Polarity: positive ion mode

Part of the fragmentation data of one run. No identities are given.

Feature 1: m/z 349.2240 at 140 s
strong (>30%): 91.057 115.057 128.067 129.074 141.074 153.074 155.088 157.106 165.075 166.083 167.091 169.107 179.092 181.108 209.133
medium (5-30%): 97.034 103.065 105.074 117.076 131.083 133.069 133.117 137.062 147.125 152.066 178.080 183.125 191.095 193.103 195.123 206.113 207.125 218.116 223.157 233.133 303.215

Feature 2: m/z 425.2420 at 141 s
strong (>30%): 259.101 425.240
medium (5-30%): 149.063 163.036 231.114 407.232
weak (<5%): 69.073 79.058 95.058 115.055 133.089 134.040 143.079 143.096 145.076 147.042 149.924 163.083 167.088 170.060 187.077 200.121 205.087 208.170 221.923 223.950 233.024 245.119 245.153 246.147 260.104 261.142 280.055 285.175 316.823 389.219

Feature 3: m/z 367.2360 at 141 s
strong (>30%): 79.059 86.099 91.059 105.074 117.075 119.089 128.067 129.074 131.090 141.076 142.084 155.088 157.108 167.089 179.091 181.109 183.120 324.334
medium (5-30%): 77.044 93.075 95.090 107.053 115.056 134.073 143.088 144.096 153.073 156.095 166.081 168.091 169.106 171.123 178.083 180.096 209.136 223.158

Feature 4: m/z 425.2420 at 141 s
strong (>30%): 259.102 425.239
medium (5-30%): 149.060 149.112 181.144 197.085 210.957 211.051 232.107 235.145 259.134 262.092 280.106 296.147 313.182 338.189 348.834 408.232
weak (<5%): 106.073 141.071 152.011 177.092 178.040 200.207 202.114 213.114 219.024 233.116 238.015 245.250 260.102 305.082 343.082 365.380 366.830 407.241

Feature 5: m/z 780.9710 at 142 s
strong (>30%): 136.080 154.129 183.155 199.151
medium (5-30%): 70.068 84.050 84.085 86.101 102.059 115.089 119.051 140.114 153.145 155.133 185.139 203.069 207.152 211.151 247.121 247.151 249.172 275.186 282.278 296.243 310.187 362.217 374.226 375.082 438.537 545.882 592.440 610.448 646.341 660.373
weak (<5%): 481.275 586.863

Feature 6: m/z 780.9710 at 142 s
strong (>30%): 70.069 136.079 154.128 183.158 199.150
medium (5-30%): 84.083 86.100 102.058 115.107 141.107 153.140 154.161 169.105 180.141 185.134 200.168 202.095 211.146 219.114 249.168 290.192 296.166 299.197 310.183 317.220 374.212 485.298 531.301 592.312 592.453 629.321 638.380 679.392 705.395 773.505 774.523

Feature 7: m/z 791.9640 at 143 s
strong (>30%): 84.083 102.058 136.079 154.127 199.147 586.318
medium (5-30%): 70.069 84.044 95.084 153.144 183.152 185.135 327.158 552.329 569.304 572.274 577.320 586.827 587.314 594.301 605.379 639.898 642.315 645.356 650.838 653.880 685.379 715.390 721.443 783.430 783.936 791.967

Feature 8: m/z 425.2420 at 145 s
strong (>30%): 407.232 425.248
medium (5-30%): 91.058 119.091 123.047 135.082 135.093 137.076 140.057 141.044 145.072 149.022 149.067 151.136 157.096 167.063 172.125 176.085 183.982 194.099 197.139 198.980 211.006 252.076 252.109 259.108 267.163 281.805 282.163 302.348 312.217 350.808 363.271 364.956 365.219 406.264

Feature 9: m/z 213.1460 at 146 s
strong (>30%): 91.059 121.079 127.061 128.066 129.072 197.114 213.146
medium (5-30%): 92.906 94.073 101.046 109.083 115.059 116.062 117.074 135.093 136.102 140.052 144.084 156.083 157.102 169.079 182.093 183.105 194.080 195.105 198.126 211.132
weak (<5%): 53.044 80.051 92.064 105.075 114.035 143.076 158.076 170.084 199.118

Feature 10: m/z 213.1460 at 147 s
strong (>30%): 91.058 116.063 128.067 129.074 135.097 197.112 213.147
medium (5-30%): 80.053 92.063 94.070 95.065 98.015 115.063 117.072 118.068 121.081 122.087 127.064 136.084 136.106 140.053 141.055 143.073 154.069 155.064 156.085 157.091 170.081 171.093 181.097 182.096 183.093 194.085 196.112 198.126 211.125

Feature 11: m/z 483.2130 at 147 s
strong (>30%): 483.210
medium (5-30%): 169.144 310.107
weak (<5%): 117.067 132.961 133.111 133.970 141.053 153.066 155.076 182.086 217.057 219.080 221.096 235.950 252.972 264.083 268.181 274.127 278.095 278.993 282.105 284.108 292.089 309.002 309.733 311.102 311.120 350.782 369.134 398.082 407.795 412.267 429.127 442.290 463.481

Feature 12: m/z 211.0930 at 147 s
strong (>30%): 115.059 140.055 169.081 193.082
medium (5-30%): 91.058 116.061 141.059 142.068 166.070 167.067 168.073 170.086 192.074 194.086 197.114 211.093
weak (<5%): 139.059

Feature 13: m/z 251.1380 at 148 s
strong (>30%): 94.032
medium (5-30%): 75.049 80.059 86.093 86.100 93.061 98.064 107.051 112.044 115.054 117.058 120.068 122.029 132.904 132.918 135.095 135.120 140.968 149.911 150.918 151.915 152.076 165.083 169.081 180.078 218.927 237.119
weak (<5%): 94.072 116.067 120.052 121.043 160.125 167.929 191.077 221.116 236.110

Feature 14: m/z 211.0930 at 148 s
strong (>30%): 115.059 140.055 169.082 193.082
medium (5-30%): 116.061 139.060 141.060 142.069 166.069 167.067 168.073 170.085 192.075 194.086 211.094

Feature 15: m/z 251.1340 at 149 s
strong (>30%): 94.033 122.027 149.912
medium (5-30%): 57.032 66.039 77.039 86.102 107.054 108.053 108.088 110.077 112.045 115.058 121.041 128.062 130.068 132.911 133.916 138.961 139.053 150.916 165.081 169.077 181.075 195.110 200.915 206.101 218.921 239.016
weak (<5%): 123.068 140.052 151.053 191.098 194.088 211.096 236.119

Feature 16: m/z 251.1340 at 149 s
strong (>30%): 94.033
medium (5-30%): 77.042 86.100 95.035 95.052 107.055 112.045 115.059 117.058 122.029 125.074 133.911 138.954 140.040 149.911 150.918 152.061 165.079 193.083 200.922 202.082 218.934
weak (<5%): 69.075 91.052 94.095 95.065 106.070 107.088 108.063 118.066 118.883 120.090 167.921 169.922 174.106 191.098

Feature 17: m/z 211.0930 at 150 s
strong (>30%): 115.059 140.055 169.082 193.083
medium (5-30%): 116.062 139.059 141.059 142.070 166.070 167.067 168.073 170.085 192.074 194.086 211.094

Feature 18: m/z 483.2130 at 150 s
strong (>30%): 483.213
medium (5-30%): 105.082 107.057 131.091 143.085 154.086 155.094 166.086 183.114 195.126 211.079 230.089 238.283
weak (<5%): 95.053 105.072 105.075 117.069 119.096 145.066 161.019 165.076 175.150 183.074 185.045 201.150 201.211 212.246 216.009 222.146 239.116 285.134 348.985 365.206 390.088 407.131 420.324

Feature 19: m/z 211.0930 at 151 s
strong (>30%): 115.059 140.055 169.082 193.082
medium (5-30%): 139.059 141.058 142.070 166.070 167.067 168.074 170.085 192.074 194.085 211.094
weak (<5%): 116.064

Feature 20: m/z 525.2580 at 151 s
strong (>30%): 407.230
medium (5-30%): 91.056 363.202 408.233
weak (<5%): 117.074 129.074 217.126 241.089 364.202 409.234

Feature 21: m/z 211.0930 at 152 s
strong (>30%): 115.059 140.055 167.066 169.082 193.081
medium (5-30%): 116.062 139.058 141.059 142.072 166.067 168.074 170.086 192.074 194.085 211.092

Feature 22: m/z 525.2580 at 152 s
strong (>30%): 407.230
medium (5-30%): 363.204 408.232
weak (<5%): 217.123 241.096

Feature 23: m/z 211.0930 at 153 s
strong (>30%): 115.058 140.055 168.075 169.081 193.083
medium (5-30%): 70.068 96.968 116.061 127.060 139.056 141.058 142.069 164.059 166.068 167.067 168.063 170.082 192.074 194.088 211.094
weak (<5%): 113.045 141.076 165.064 178.083

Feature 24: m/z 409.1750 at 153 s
strong (>30%): 409.173
medium (5-30%): 91.056 95.090 117.078 143.102 166.988 167.995 185.965 205.988 248.112 252.093 263.042 273.059 289.109 290.093 307.051 316.112 356.871
weak (<5%): 107.050 134.104 153.987 158.058 158.951 175.112 182.106 193.059 220.124 223.966 225.070 225.142 269.845 283.021 291.003 310.819 338.860 374.080

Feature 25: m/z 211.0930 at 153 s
strong (>30%): 115.060 140.053 168.073 169.080 193.082
medium (5-30%): 94.071 96.964 113.045 129.053 141.055 142.070 153.074 158.089 166.072 167.071 169.091 178.084 185.071 192.075 211.094
weak (<5%): 85.043 91.060 113.991 116.059 117.066 128.068 131.091 133.070 137.078 139.059 145.080 167.092 170.085 194.084

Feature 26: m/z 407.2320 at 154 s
strong (>30%): 115.058 119.078 129.075 143.091 143.982 144.086 148.081 152.111 157.114 168.088 169.104 171.123 175.151 177.027 187.906 193.084 198.139 209.117 210.138 213.090 217.127 226.095 230.084 239.152 239.175 241.176 267.210 289.847 290.110 291.007 313.194 321.150 334.261 338.871 389.128 390.215

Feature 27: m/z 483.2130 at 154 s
strong (>30%): 135.085 209.124 423.186 483.218
medium (5-30%): 72.943 92.045 107.054 119.089 127.066 135.123 136.089 139.056 145.063 145.104 147.098 165.077 173.093 190.125 195.103 197.127 197.996 199.176 229.112 277.088 279.146 293.068 293.981 309.364 310.098 333.017 369.261 385.172 390.789 415.120 442.143 443.831

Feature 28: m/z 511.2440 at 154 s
strong (>30%): 407.232
medium (5-30%): 363.206 408.233
weak (<5%): 91.059 117.076 213.098 217.127 388.070

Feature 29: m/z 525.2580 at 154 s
strong (>30%): 407.230
medium (5-30%): 117.075 155.092 243.079 353.805 363.206 364.206 408.232 409.239
weak (<5%): 91.061 105.072 141.024 141.077 145.102 175.117 207.098 217.125 295.182 389.221 412.815

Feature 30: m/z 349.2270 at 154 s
strong (>30%): 91.059 105.072 115.058 128.066 129.074 141.074 142.082 143.092 153.075 155.090 165.075 166.082 167.092 168.100 169.106 179.091 181.108 183.125 193.106 209.141
medium (5-30%): 79.057 117.075 131.092 152.068 154.083 156.095 157.110 178.083 180.097 182.115 192.099 195.124 197.138 205.108 207.125 235.154

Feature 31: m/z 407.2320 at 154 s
strong (>30%): 107.090 109.113 133.077 145.111 155.088 159.129 181.116 191.086 206.109 209.106 213.100 217.123 229.154 233.125 277.987 289.854 323.088 407.230
medium (5-30%): 107.052 133.105 145.144 149.066 153.073 154.084 163.089 168.094 174.067 177.103 214.128 214.167 218.107 231.165 249.988 281.163 332.828 392.175

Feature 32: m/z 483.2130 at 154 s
strong (>30%): 135.085 173.104 483.214
medium (5-30%): 95.088 107.050 111.059 135.112 145.087 167.095 168.070 209.125 210.128 212.018 228.113 228.140 250.113 252.094 252.114 276.158 278.080 278.222 303.293 308.122 315.962 356.124 367.832 377.051 379.206 390.910 407.795 423.185 424.194 425.808
weak (<5%): 213.171 231.136 297.164

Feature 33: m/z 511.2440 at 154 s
strong (>30%): 407.231
medium (5-30%): 363.204 408.235
weak (<5%): 91.058 213.095 217.127 409.233

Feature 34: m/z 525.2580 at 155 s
strong (>30%): 407.232
medium (5-30%): 95.088 115.062 117.073 127.058 135.087 141.076 154.979 157.101 169.105 181.113 217.129 289.070 363.204 408.235 425.801 465.778 492.998
weak (<5%): 77.040 84.086 91.056 119.060 133.110 136.103 157.007 159.071 165.080 174.109 178.083 210.132 213.098 280.156 308.982 358.073 385.223 389.084

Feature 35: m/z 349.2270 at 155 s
strong (>30%): 91.058 105.074 115.060 117.072 128.067 129.074 141.075 143.092 153.075 154.081 155.090 165.077 166.082 167.091 169.105 179.090 181.105 193.107 195.124 209.136
medium (5-30%): 79.057 131.089 142.080 152.068 156.096 157.107 168.098 178.083 182.115 183.122 191.092 196.128 203.090 207.122 223.153 238.174

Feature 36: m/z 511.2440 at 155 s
strong (>30%): 407.231
medium (5-30%): 363.204 408.235
weak (<5%): 91.058

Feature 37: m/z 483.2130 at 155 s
strong (>30%): 135.085 173.102 423.190
medium (5-30%): 107.053 136.083 144.061 145.074 158.109 174.109 180.086 209.121 210.150 215.133 284.212 304.098 304.175 397.924 424.194 425.190 483.206
weak (<5%): 94.077 97.014 128.069 132.997 143.092 155.099 158.955 165.071 184.087 221.103 223.123 226.116 248.148 322.171 365.287 425.815

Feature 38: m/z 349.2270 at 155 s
strong (>30%): 91.058 115.059 117.075 128.068 129.074 131.090 141.075 143.090 153.074 154.082 155.090 165.075 166.082 167.091 169.107 179.092 181.108 193.108 209.140
medium (5-30%): 79.057 105.073 127.057 142.082 156.100 157.106 168.098 178.084 182.116 183.125 191.089 194.113 195.123 205.110 207.122 221.141 233.143

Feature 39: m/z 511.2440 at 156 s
strong (>30%): 407.230
medium (5-30%): 363.204 408.233
weak (<5%): 91.059 117.074 213.096 217.126 241.093 364.209

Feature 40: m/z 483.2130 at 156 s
strong (>30%): 135.085 173.102 423.190
medium (5-30%): 91.059 107.052 117.072 169.969 183.099 209.112 209.130 210.125 223.070 358.784 424.202 483.208
weak (<5%): 105.072 108.054 110.082 120.090 127.060 130.070 131.052 136.090 149.071 155.087 161.102 174.105 184.111 191.117 194.094 207.026 326.058 347.821 390.087 392.087 468.345
